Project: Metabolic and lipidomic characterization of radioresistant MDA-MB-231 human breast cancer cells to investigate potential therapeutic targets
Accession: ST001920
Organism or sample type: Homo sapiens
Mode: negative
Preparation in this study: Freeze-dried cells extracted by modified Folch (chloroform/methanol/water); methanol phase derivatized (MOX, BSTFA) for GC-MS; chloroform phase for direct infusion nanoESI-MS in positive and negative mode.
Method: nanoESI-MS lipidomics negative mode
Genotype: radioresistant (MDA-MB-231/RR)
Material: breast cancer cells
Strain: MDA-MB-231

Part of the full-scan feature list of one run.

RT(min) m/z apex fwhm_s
1.35 582.6 6.9e3 2
1.35 616.2 5.9e3 6
1.35 719.6 3.7e3 3
1.35 1060.0 2.6e3 8
1.35 578.1 6.5e3 7
1.35 558.2 5.1e3 7
1.35 566.8 4.7e3 1
1.35 549.2 3.9e3 5
1.35 766.6 3.5e3 3
1.35 831.6 3.4e3 10
1.35 883.5 3.1e3 7
1.35 1060.5 2.6e3 8
1.35 533.8 2.6e3 2
1.35 886.7 5.4e3 2
1.35 595.9 4.1e3 1
1.35 552.2 3.4e3 6
1.35 761.8 3.2e3 1
1.35 1069.9 2.8e3 4
1.36 539.3 7.4e3 1
1.36 761.6 5.0e3 3
1.36 606.2 3.9e3 10
1.36 1012.6 3.0e3 7
1.36 784.4 3.9e3 5
1.36 597.5 3.7e3 7
1.36 750.7 2.8e3 1
1.36 509.2 6.5e3 10
1.36 1039.6 3.3e3 5
1.36 533.1 3.1e3 12
1.36 595.1 6.1e3 12
1.36 863.7 4.5e3 6
1.36 600.0 3.7e3 8
1.36 789.3 6.8e3 10
1.36 718.6 5.8e3 4
1.36 1038.0 3.5e3 8
1.36 556.2 2.6e3 1
1.37 759.7 5.4e3 5
1.37 618.1 3.7e3 3
1.37 512.1 2.8e3 6
1.37 693.5 2.6e3 11
1.37 835.7 4.3e3 4
1.37 534.4 4.2e3 1
1.37 749.6 3.2e3 5
1.37 598.1 3.1e3 7
1.37 1068.5 2.6e3 8
1.37 523.1 2.6e3 10
1.37 566.6 4.9e3 1
1.37 632.6 3.9e3 5
1.37 597.9 2.9e3 7
1.37 610.0 6.9e3 6
1.37 561.7 6.5e3 3
1.37 582.4 6.3e3 4
1.37 614.1 5.5e3 6
1.37 576.2 4.4e3 6
1.37 721.6 3.6e3 4
1.38 614.0 5.1e3 5
1.38 750.6 3.4e3 7
1.38 593.1 3.4e3 10
1.38 722.5 3.2e3 4
1.38 776.6 3.0e3 4
1.38 790.3 4.9e3 11
1.38 577.7 3.5e3 1
1.38 568.1 5.4e3 5
1.38 596.5 4.9e3 2
1.38 632.8 3.4e3 2
1.38 508.5 2.7e3 2
1.38 612.2 5.8e3 3
1.38 761.3 5.7e3 8
1.38 887.6 5.6e3 3
1.38 580.3 5.0e3 4
1.38 758.2 4.9e3 15
1.38 818.5 4.4e3 7
1.38 774.5 2.9e3 3
1.38 836.9 2.8e3 2
1.38 792.5 2.7e3 13
1.38 605.0 2.7e3 9
1.38 613.2 4.9e3 12
1.38 598.3 3.1e3 1
1.38 554.5 2.7e3 12
1.39 630.9 4.3e3 16
1.39 510.1 3.5e3 16
1.39 579.7 3.5e3 2
1.39 832.3 3.1e3 6
1.39 605.8 2.7e3 5
1.39 590.1 5.0e3 10
1.39 1038.6 3.0e3 2
1.39 722.6 2.8e3 5
1.39 750.8 2.8e3 2
1.39 773.6 2.8e3 5
1.39 1012.7 2.7e3 7
1.39 539.4 5.8e3 2
1.39 596.2 5.8e3 7
1.39 718.7 5.1e3 1
1.39 615.2 3.9e3 4
1.39 533.2 3.5e3 8
1.39 833.6 3.5e3 7
1.39 864.7 2.8e3 4
1.39 1014.4 2.8e3 12
1.39 511.1 5.3e3 6
1.39 810.6 3.3e3 6
1.39 721.6 2.9e3 5
1.39 1066.8 2.9e3 6
1.39 632.2 3.6e3 2
1.40 557.0 5.8e3 14
1.40 540.1 3.7e3 4
1.40 1059.5 2.7e3 7
1.40 600.0 3.4e3 8
1.40 1069.0 3.0e3 14
1.40 1063.9 2.8e3 6
1.40 581.8 2.7e3 1
1.40 886.6 5.6e3 4
1.40 566.8 4.9e3 4
1.40 557.4 4.4e3 4
1.40 819.6 4.0e3 8
1.40 831.6 3.5e3 11
1.40 560.8 6.7e3 2
1.40 633.0 4.2e3 10
1.40 836.6 3.6e3 3
1.41 595.2 6.4e3 12
1.41 809.2 4.2e3 2
1.41 533.9 3.3e3 5
1.41 1065.1 3.1e3 5
1.41 626.3 3.0e3 10
1.41 538.1 6.3e3 9
1.41 748.3 3.4e3 3
1.41 549.4 2.6e3 3
1.41 560.3 5.1e3 7
1.41 511.4 3.9e3 4
1.41 594.8 3.2e3 2
1.41 1066.8 3.0e3 1
1.41 747.7 6.6e3 1
1.41 578.7 4.1e3 2
1.41 557.6 3.9e3 5
1.41 761.9 3.5e3 2
1.41 618.1 3.4e3 11
1.41 631.7 3.2e3 4
1.41 553.2 2.8e3 6
1.42 608.6 6.8e3 1
1.42 596.2 6.1e3 4
1.42 607.4 5.3e3 3
1.42 616.3 5.5e3 2
1.42 589.2 3.7e3 5
1.42 621.1 2.7e3 3
1.42 835.6 4.0e3 4
1.42 551.2 3.8e3 5
1.42 805.3 3.4e3 2
1.42 719.6 3.4e3 3
1.42 587.6 6.6e3 2
1.42 538.4 5.2e3 5
1.42 833.7 3.1e3 7
1.42 766.5 3.0e3 5
1.42 591.1 3.9e3 11
1.42 577.1 3.3e3 8
1.42 1036.5 2.6e3 4
1.43 596.6 5.1e3 2
1.43 888.6 3.2e3 3
1.43 789.6 5.8e3 1
1.43 589.0 5.0e3 9
1.43 580.1 4.2e3 5
1.43 810.2 3.8e3 9
1.43 749.6 3.4e3 8
1.43 746.6 3.1e3 4
1.43 747.1 2.7e3 1
1.43 511.1 6.2e3 6
1.43 785.0 5.5e3 4
1.43 775.7 3.4e3 5
1.43 845.5 3.0e3 4
1.43 634.3 2.8e3 2
1.43 640.1 3.5e3 5
1.43 808.0 7.2e3 23
1.43 761.1 7.1e3 11
1.43 790.6 4.8e3 1
1.43 750.6 4.3e3 5
1.43 833.4 4.2e3 5
1.43 863.6 4.0e3 3
1.43 1067.6 3.7e3 8
1.43 606.1 3.6e3 1
1.43 600.5 3.5e3 3
1.43 1067.4 3.2e3 5
1.43 804.5 2.7e3 7
1.43 1087.4 2.7e3 4
1.44 539.4 5.7e3 1
1.44 861.7 3.8e3 3
1.44 722.5 3.4e3 2
1.44 549.8 3.4e3 3
1.44 556.6 3.3e3 2
1.44 783.2 2.6e3 6
1.44 747.6 7.4e3 4
1.44 591.9 3.6e3 1
1.44 507.4 2.7e3 2
1.44 569.2 3.0e3 5
1.44 633.4 2.8e3 1
1.44 578.2 6.2e3 10
1.44 835.5 4.7e3 3
1.44 888.7 3.8e3 3
1.44 1063.5 3.1e3 11
1.44 832.6 3.0e3 6
1.44 792.4 2.9e3 3
1.44 1036.7 2.7e3 5
1.45 809.0 5.1e3 4
1.45 818.4 4.5e3 5
